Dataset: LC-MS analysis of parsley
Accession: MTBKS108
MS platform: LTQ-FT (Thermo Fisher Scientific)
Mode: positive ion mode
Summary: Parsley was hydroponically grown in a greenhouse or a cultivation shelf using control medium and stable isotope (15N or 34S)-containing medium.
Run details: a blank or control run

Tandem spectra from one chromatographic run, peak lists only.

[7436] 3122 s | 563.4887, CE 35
#m/z;rel_int
254.8379;34
296.2978;12
309.1888;14
310.2834;11
313.0768;72
335.2471;25
348.8016;15
367.9420;31
369.0399;13
372.3142;24
386.3877;13
414.8334;13
447.4418;13
502.5715;27
503.5125;33
521.7519;27
526.6859;26
527.5764;15
544.5643;100
545.3984;64
546.1128;37
554.2324;38

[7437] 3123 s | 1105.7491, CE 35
#m/z;rel_int
558.3687;40
712.2355;40
994.6094;100
1012.6288;35
1054.4548;79
1068.8431;19
1088.9442;73
1090.4019;56

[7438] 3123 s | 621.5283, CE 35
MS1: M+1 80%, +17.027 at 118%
#m/z;rel_int
277.2230;14
291.2299;15
291.8853;21
309.3312;15
313.2831;42
370.2684;11
371.2147;16
471.6605;16
505.5528;32
519.4050;31
533.4811;16
534.9617;27
539.9278;11
556.0295;14
559.8586;9
562.2994;26
563.4472;8
575.5463;49
579.9684;34
586.1049;26
603.1201;100
604.0049;58

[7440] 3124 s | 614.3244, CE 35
#m/z;rel_int
219.1842;7
225.0188;5
243.0475;5
265.2598;9
369.0596;6
426.9279;10
476.8657;8
501.9782;3
514.5573;6
518.2258;6
543.2408;6
546.0361;6
555.3350;4
568.0596;63
569.8658;27
570.8619;10
577.7662;20
579.2582;7
584.9484;9
596.1824;100
597.0865;45
599.6848;4

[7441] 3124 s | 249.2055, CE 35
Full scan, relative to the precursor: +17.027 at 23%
#m/z;rel_int
100.9500;7
114.9120;33
116.9366;9
133.0879;2
135.0964;1
159.0139;2
160.8356;2
173.0330;100
174.9379;7
176.0479;3
191.1323;1
193.0966;3
203.0925;4
205.0556;2
207.0176;3
207.9771;3
209.0134;1
216.9835;1
221.1000;2
231.1742;15

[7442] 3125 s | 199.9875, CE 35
#m/z;rel_int
83.0574;2
158.8620;100
181.0262;1
182.0269;2

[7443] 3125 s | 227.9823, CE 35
#m/z;rel_int
186.8787;100

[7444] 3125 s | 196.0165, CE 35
#m/z;rel_int
84.0010;2
89.9689;2
95.1205;3
97.0291;3
98.9999;1
110.0077;3
122.0649;2
123.9877;2
132.8574;5
138.0127;94
139.0111;13
149.1851;3
150.0009;1
151.0609;4
151.8913;10
153.0647;1
154.9430;100
161.0102;2
163.0723;3
165.1137;1
177.1007;6
178.1681;15

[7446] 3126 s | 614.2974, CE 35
#m/z;rel_int
286.9197;11
359.1129;39
366.9813;18
434.2230;11
461.5600;12
464.4818;47
465.5511;20
479.0635;28
483.5226;12
489.7188;22
567.5251;24
569.5163;19
572.5406;57
573.2366;24
578.1295;27
581.5338;43
585.1653;24
590.9138;18
595.7109;54
596.4927;100
599.9822;13
604.9517;12

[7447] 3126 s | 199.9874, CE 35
#m/z;rel_int
97.1345;1
158.8857;100
182.0326;2

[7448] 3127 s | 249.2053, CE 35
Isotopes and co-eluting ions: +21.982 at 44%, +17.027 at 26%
#m/z;rel_int
101.0261;4
114.9012;32
117.0435;22
132.9669;2
149.0987;1
173.1820;100
175.0316;15
176.8961;1
191.0043;2
193.0064;3
203.0694;7
205.1191;2
207.1159;2
207.9978;6
208.9899;2
210.0459;2
213.0368;1
221.1382;5
223.1312;1
226.0510;2
226.8682;1
231.1556;16

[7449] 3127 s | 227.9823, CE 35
#m/z;rel_int
184.9733;1
186.8643;100
200.2132;1
205.0102;1
209.1688;1
210.0568;4

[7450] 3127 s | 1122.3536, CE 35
#m/z;rel_int
546.3217;3
554.0399;2
666.1206;4
667.0518;5
678.1524;2
746.9399;8
758.4251;3
766.2377;4
767.2500;5
778.0825;20
790.1060;7
842.0070;3
878.2446;22
879.1769;8
890.1686;32
891.2030;12
960.9742;6
990.2112;100
991.2610;21
1008.1821;4
1085.8427;4
1104.4462;7

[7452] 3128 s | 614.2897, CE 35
#m/z;rel_int
220.9989;13
271.0813;12
322.8766;7
385.4360;12
389.8117;9
417.0817;7
463.3400;7
465.1964;20
488.1922;8
521.3854;11
530.9905;23
533.1269;6
533.9328;9
569.4969;6
570.1156;10
575.0486;8
578.3355;15
584.6746;13
590.9405;8
595.3427;14
596.4796;100
604.7435;15

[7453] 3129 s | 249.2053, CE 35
#m/z;rel_int
96.9309;1
101.0033;7
117.0796;9
133.1432;2
157.8409;1
159.1058;1
173.0264;100
189.1053;2
191.0964;2
193.1987;1
205.1583;2
208.1324;5
220.9595;1
231.1000;22

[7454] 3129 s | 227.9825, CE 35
#m/z;rel_int
95.0260;1
101.9870;1
109.1255;2
144.1739;1
151.1548;1
170.1453;2
182.2068;2
183.8493;2
186.9510;100
198.9769;1
200.1983;2
210.1926;5

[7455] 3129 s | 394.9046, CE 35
#m/z;rel_int
157.0492;13
187.1410;10
189.1279;20
243.2277;13
244.1205;15
253.2327;13
255.2101;11
283.1484;21
294.1544;11
316.2969;19
319.2589;12
324.2085;14
335.3049;23
337.3572;14
348.1202;31
349.1385;29
350.2301;15
351.3095;13
352.1080;11
354.1238;13
366.6579;14
377.3220;100

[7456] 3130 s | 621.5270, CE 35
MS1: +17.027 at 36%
#m/z;rel_int
212.8757;12
233.9246;13
254.9402;19
313.2999;46
387.1430;19
451.8489;30
537.5740;19
562.3796;14
574.8463;31
575.7056;21
576.4271;16
577.0872;14
579.7672;26
580.7150;14
584.9985;14
585.7697;21
588.9963;16
596.7885;25
602.9383;100
603.9915;67
612.4763;30
617.1198;24

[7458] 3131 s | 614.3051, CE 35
#m/z;rel_int
220.9975;9
230.9694;12
297.9857;22
349.0574;10
386.2947;11
405.6817;23
415.2849;10
438.2808;13
449.3464;13
463.2186;11
511.4945;7
528.2085;8
551.2290;12
554.3649;12
567.9919;34
568.9585;8
572.2202;14
577.9072;19
587.2690;21
595.6052;100
596.2913;90
597.5977;11

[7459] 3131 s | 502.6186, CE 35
#m/z;rel_int
177.1637;8
287.9238;6
323.8260;9
332.3605;6
358.2815;8
373.2178;13
410.9944;39
416.9228;8
427.5066;8
440.8755;16
445.1939;9
449.1273;21
455.8599;14
456.4995;6
460.5263;43
462.0183;9
467.0769;38
472.0857;11
480.2692;36
484.4250;100
485.3360;61
490.7309;28

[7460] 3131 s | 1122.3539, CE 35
#m/z;rel_int
532.0786;3
545.9443;2
554.0446;3
604.2889;3
655.0974;3
666.2581;2
678.2084;3
687.2614;3
766.1769;5
767.4276;5
778.1480;16
779.0904;4
858.1548;4
877.9336;28
878.5787;13
890.1315;49
891.1179;7
970.2474;5
990.1263;100
991.1290;25
1072.1101;4
1103.4939;6

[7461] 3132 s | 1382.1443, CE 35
#m/z;rel_int
1382.1786;100

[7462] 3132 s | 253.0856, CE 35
#m/z;rel_int
128.9943;12
131.0634;5
132.9830;11
146.9872;6
151.0307;67
169.1929;5
181.1128;5
185.0868;8
195.1208;7
197.1385;17
203.1060;7
207.1492;13
209.9794;5
211.1538;11
211.9459;16
212.9428;5
225.1866;42
233.7468;6
235.0835;100
237.0188;10
237.9309;7
241.2469;8

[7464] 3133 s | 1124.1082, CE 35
#m/z;rel_int
344.0701;23
535.9349;18
666.3973;26
768.1200;12
786.9142;35
881.5446;27
890.7679;25
891.4764;52
978.2717;29
991.1980;100
992.4688;54
1001.6798;67
1097.7094;21
1099.8376;39

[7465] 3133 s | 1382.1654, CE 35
#m/z;rel_int
1204.1251;100

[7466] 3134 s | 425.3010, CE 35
#m/z;rel_int
223.1837;9
233.2109;7
243.2259;15
249.3021;9
253.1963;5
267.2488;9
271.0846;11
277.8742;5
310.3760;6
319.2786;9
367.2381;17
380.2611;6
382.3371;6
383.9268;46
389.2599;28
397.3106;13
401.8419;11
405.9290;9
406.7715;25
407.4244;100
408.4650;5
410.2413;6

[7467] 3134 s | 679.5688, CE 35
#m/z;rel_int
309.3109;44
312.2350;14
312.9106;10
328.9213;19
367.2722;20
387.2141;12
399.2334;22
415.2538;48
417.3187;39
427.9998;35
568.7872;12
588.9769;16
619.9957;29
632.9728;58
637.3781;38
640.8111;26
661.4984;100
662.3326;40
662.9506;10
663.9069;68

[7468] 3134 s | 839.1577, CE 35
#m/z;rel_int
663.1801;32
687.9153;35
743.0354;16
757.6407;29
783.0004;26
802.5952;9
812.2461;50
818.7799;49
819.5547;28
820.9602;100

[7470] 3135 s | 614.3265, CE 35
#m/z;rel_int
235.0234;15
299.7915;12
308.7953;6
367.4133;7
373.2976;11
375.0681;12
404.3219;8
415.2280;12
440.3777;19
520.8239;19
527.9489;8
554.6758;17
567.5735;35
570.4703;7
575.3453;14
577.4885;16
578.1472;25
583.9046;13
589.5830;6
594.9515;8
596.3859;100
597.1611;9

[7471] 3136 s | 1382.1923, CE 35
#m/z;rel_int
1339.5786;100
1364.5739;81
1365.8337;52

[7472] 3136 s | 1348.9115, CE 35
#m/z;rel_int
551.2911;100
975.1151;31
1035.2126;21
1331.8005;61

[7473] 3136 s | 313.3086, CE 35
#m/z;rel_int
116.9960;14
125.0395;5
137.1275;5
185.0906;14
201.2326;4
211.0034;4
213.1883;11
225.1547;10
242.9846;15
251.1085;8
254.7883;5
259.1912;5
266.0347;4
269.3268;13
270.9672;7
271.9814;7
277.2495;11
281.0417;6
290.1066;7
295.1329;100
296.1486;8
298.1759;5

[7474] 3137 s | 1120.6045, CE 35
#m/z;rel_int
592.6316;18
1056.7334;58
1065.5129;17
1101.5803;93
1111.8792;100
1113.1519;37

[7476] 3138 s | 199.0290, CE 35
#m/z;rel_int
66.9859;4
68.9638;11
72.0565;4
78.9467;4
81.0808;12
83.0065;20
84.0106;3
85.9751;3
92.9835;5
97.0755;18
99.9680;8
106.9968;11
111.0046;9
114.0781;7
121.0286;10
125.1156;4
128.1004;7
135.0495;4
157.9945;100
162.9819;3
180.1571;4
181.1154;6

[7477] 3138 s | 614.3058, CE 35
#m/z;rel_int
176.7951;15
227.2313;26
237.2365;29
265.2722;25
283.2258;29
347.3846;28
425.3908;18
427.0567;39
509.2693;51
516.7702;37
525.7043;19
555.2747;13
567.6923;69
568.4943;71
569.3553;28
573.4451;39
576.5649;13
584.1257;68
595.1879;52
596.0483;100
596.8126;61
597.5309;45

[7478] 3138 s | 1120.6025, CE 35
#m/z;rel_int
665.8687;100
890.2950;14
990.2609;14
1032.1978;29
1038.1814;37
1062.8596;61
1102.3357;80
1103.1053;57

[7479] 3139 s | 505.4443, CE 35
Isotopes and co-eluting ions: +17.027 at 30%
#m/z;rel_int
174.9555;33
207.1699;3
251.3101;9
309.3365;4
310.6944;28
313.1348;44
355.7460;14
369.9428;10
381.2632;9
391.1065;3
447.4712;12
459.2985;18
462.2651;3
463.5341;38
466.2359;6
469.2871;29
481.4787;5
485.1673;18
486.7599;100
487.3994;65
488.3104;51
495.8885;7

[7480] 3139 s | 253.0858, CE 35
#m/z;rel_int
104.9528;12
107.1474;10
141.0034;8
146.9723;9
150.9856;100
157.1181;12
167.0432;10
177.1083;17
179.0430;8
189.1052;7
195.1257;42
197.2323;43
207.1415;15
209.0088;13
211.1215;15
212.0350;29
217.2189;28
225.1747;63
231.7631;26
235.2572;94
236.8475;9
238.0780;14

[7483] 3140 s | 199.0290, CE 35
#m/z;rel_int
67.0320;5
69.0454;10
71.0810;3
72.0894;4
78.9903;4
80.9580;11
83.0301;22
86.0290;5
93.0594;11
95.0556;11
97.0177;20
100.0930;8
107.0735;14
111.0294;10
113.9979;10
121.0570;14
125.0766;5
135.1667;3
156.1120;4
157.9555;100
180.0667;3
181.1239;8

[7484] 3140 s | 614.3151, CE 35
#m/z;rel_int
201.0858;9
309.2703;11
367.3196;11
467.2603;9
470.2862;15
471.4797;17
482.3417;7
511.4587;10
546.0483;18
550.8275;10
555.4628;12
568.0366;45
568.7883;16
569.4234;16
572.9006;15
578.3461;8
582.7050;29
586.5217;12
594.9789;19
596.2689;100
597.1727;61
604.7583;20

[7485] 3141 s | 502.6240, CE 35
#m/z;rel_int
160.1262;12
235.1258;11
277.1342;8
312.1862;10
341.0547;8
364.7719;18
415.3645;23
421.6624;7
433.4072;6
436.7306;12
443.0787;7
444.1148;14
456.0797;26
457.5133;24
458.9455;15
459.8485;14
461.9287;9
467.1195;7
475.0764;8
483.7914;8
485.2419;100
491.1519;25

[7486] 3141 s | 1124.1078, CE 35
#m/z;rel_int
879.7631;70
881.1641;27
891.1605;12
892.1935;24
992.5242;84
1008.0243;16
1026.4320;14
1105.8275;100

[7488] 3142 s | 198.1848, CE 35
#m/z;rel_int
67.0413;14
69.0560;41
71.0240;11
72.0680;22
79.0727;29
80.9856;48
82.9627;100
86.0547;14
93.0597;54
94.9697;53
97.0458;80
100.0323;40
106.9405;56
108.9636;15
111.0492;31
114.0383;25
121.0487;57
125.0863;18
128.1292;26
135.0827;18
156.9764;48
180.1016;41

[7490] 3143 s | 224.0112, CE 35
#m/z;rel_int
105.0258;4
112.1424;2
148.8832;2
153.1111;7
163.1732;1
164.0050;3
165.1227;3
166.9952;3
177.0822;3
180.2067;2
180.9253;2
182.9602;100
187.1398;1
194.2345;1
196.0762;1
200.9439;9
205.0525;6
206.1869;5
207.0340;17
208.0918;15
210.1338;3
214.1748;2

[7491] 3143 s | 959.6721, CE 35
#m/z;rel_int
503.8143;91
800.9954;50
913.9004;49
916.0279;37
923.0457;33
931.9877;89
941.2354;100

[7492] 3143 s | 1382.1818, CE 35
#m/z;rel_int
1152.2330;100
1289.5802;23
1345.5626;100

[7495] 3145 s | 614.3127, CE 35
#m/z;rel_int
183.1412;10
287.0426;11
409.2232;16
435.2194;17
464.3663;33
506.9882;14
508.3016;41
553.1146;10
567.7982;17
568.5557;12
569.5861;8
570.4969;20
573.1780;91
582.6116;15
586.0720;27
589.6617;30
590.9610;66
591.8293;100
593.2900;17
596.1957;97
596.8962;13
597.6653;12

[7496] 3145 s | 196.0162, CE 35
#m/z;rel_int
82.9637;2
89.1065;3
98.9484;2
110.0093;3
111.1079;2
133.0595;4
138.0457;95
139.0851;16
150.9199;7
152.0095;8
154.9023;100
161.1523;3
163.0798;2
167.1837;3
168.0535;2
169.8967;2
172.9780;3
177.0491;5
178.0135;9
179.0237;2
180.2174;2
184.1610;3

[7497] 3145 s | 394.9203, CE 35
#m/z;rel_int
185.1754;16
239.2053;10
278.2534;19
285.1938;9
291.7054;15
301.2947;8
311.2210;11
317.2591;11
318.3109;12
321.2337;11
325.2974;11
336.1167;10
339.0646;11
348.1452;13
349.2871;14
350.1977;16
353.3678;19
370.1859;8
376.4529;43
377.3127;100
385.4229;12
386.6751;12

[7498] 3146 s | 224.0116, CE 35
#m/z;rel_int
152.1257;3
153.0133;6
163.0047;2
165.1323;1
168.0250;1
178.0131;3
180.2052;1
182.0051;1
182.9236;100
188.1675;2
189.0484;1
195.1664;3
196.1306;2
200.9387;9
205.1698;4
206.1504;8
207.0704;19
208.1552;11
208.9785;2
212.1000;2
215.0412;2

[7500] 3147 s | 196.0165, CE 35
#m/z;rel_int
89.0588;6
109.9833;2
122.1562;3
132.9833;4
134.1619;2
136.1254;2
137.9794;100
139.0172;8
150.0740;2
151.1157;3
151.8800;6
153.1690;3
153.8271;2
154.8746;99
172.9027;3
177.1390;5
178.0653;19
178.9783;2
180.1914;2
182.1557;3
184.2389;16
186.9288;2

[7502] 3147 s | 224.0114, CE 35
#m/z;rel_int
135.1610;2
148.9853;2
152.0299;5
153.0686;8
164.0604;2
165.1960;1
167.1192;2
176.9783;1
179.1682;1
180.0455;3
181.0486;2
181.8664;1
182.8799;100
205.1295;5
207.1629;19
208.1357;13
209.0589;3

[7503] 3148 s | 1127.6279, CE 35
#m/z;rel_int
1009.8735;65
1083.6519;67
1116.4795;100

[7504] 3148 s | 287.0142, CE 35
#m/z;rel_int
104.8870;3
160.9684;3
164.8503;2
171.0805;2
174.9220;8
186.0513;3
186.9779;2
191.1624;4
193.0639;2
199.1183;5
222.9188;4
225.1218;4
226.2212;4
240.8871;2
243.1735;6
244.1409;7
246.0186;100
268.3252;67
269.1898;63
271.1995;3
272.1391;4
282.3403;2

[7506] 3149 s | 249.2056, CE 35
#m/z;rel_int
95.0819;1
114.8837;29
116.9756;14
133.0843;4
134.9729;1
135.9296;1
160.9862;1
171.1549;2
173.1302;100
174.9011;8
185.0920;2
189.0264;2
193.1151;5
203.0913;6
205.1055;1
207.9624;7
208.9959;2
220.9361;4
230.9903;14
246.2945;1

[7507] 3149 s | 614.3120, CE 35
#m/z;rel_int
271.0343;14
385.2957;24
393.4461;13
394.2346;13
443.8256;35
455.0187;13
464.4978;13
499.9586;13
532.0453;11
557.1017;12
567.8130;35
569.0959;17
569.7322;12
573.5668;11
577.4407;13
578.4297;17
579.1259;23
591.3154;14
595.8705;77
596.7625;100
597.6993;22
609.4263;21

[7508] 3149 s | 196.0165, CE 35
#m/z;rel_int
88.9930;2
94.9612;1
107.1057;2
125.1223;1
133.0877;2
134.0940;2
134.8383;2
136.0366;2
137.9977;100
139.0411;13
151.0594;8
151.9880;7
152.9532;2
154.9909;69
161.0672;3
165.0628;2
177.1898;7
178.1753;14
179.1452;2
180.1957;1
184.1831;9

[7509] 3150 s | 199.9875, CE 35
#m/z;rel_int
96.9667;1
158.9882;100
182.1002;2

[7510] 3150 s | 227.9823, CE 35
#m/z;rel_int
94.9491;2
169.1763;1
170.1119;1
182.1978;2
186.8820;100
204.8135;2
210.0416;4
210.8144;1

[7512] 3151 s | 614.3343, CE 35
#m/z;rel_int
309.7942;21
387.8267;15
391.2949;21
403.1611;20
427.1700;16
430.4803;19
484.3215;100
504.7015;21
516.5894;13
521.2404;12
548.8593;20
567.9996;17
580.6409;24
582.4527;12
583.1530;10
590.7000;31
591.7067;37
594.5026;9
595.7395;88
596.6812;27
597.4811;15
605.1841;38

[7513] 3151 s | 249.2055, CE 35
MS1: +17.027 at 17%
#m/z;rel_int
99.0571;1
101.0192;4
114.9060;27
116.9320;12
159.1176;1
173.0473;100
175.0479;7
189.2140;2
191.0776;1
193.1662;4
203.0149;4
206.7823;2
207.9572;6
209.0201;2
220.2216;2
221.1351;3
225.9340;1
231.1149;15

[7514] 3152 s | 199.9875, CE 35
#m/z;rel_int
82.9220;1
84.0383;1
98.0162;1
108.0754;1
158.8908;100
181.2332;1
182.1678;3

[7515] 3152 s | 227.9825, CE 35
#m/z;rel_int
80.8877;1
122.1047;1
149.0753;1
166.1211;2
185.1632;2
186.9169;100
193.1474;3
207.1705;1
209.0729;2
210.1724;9
211.0745;3
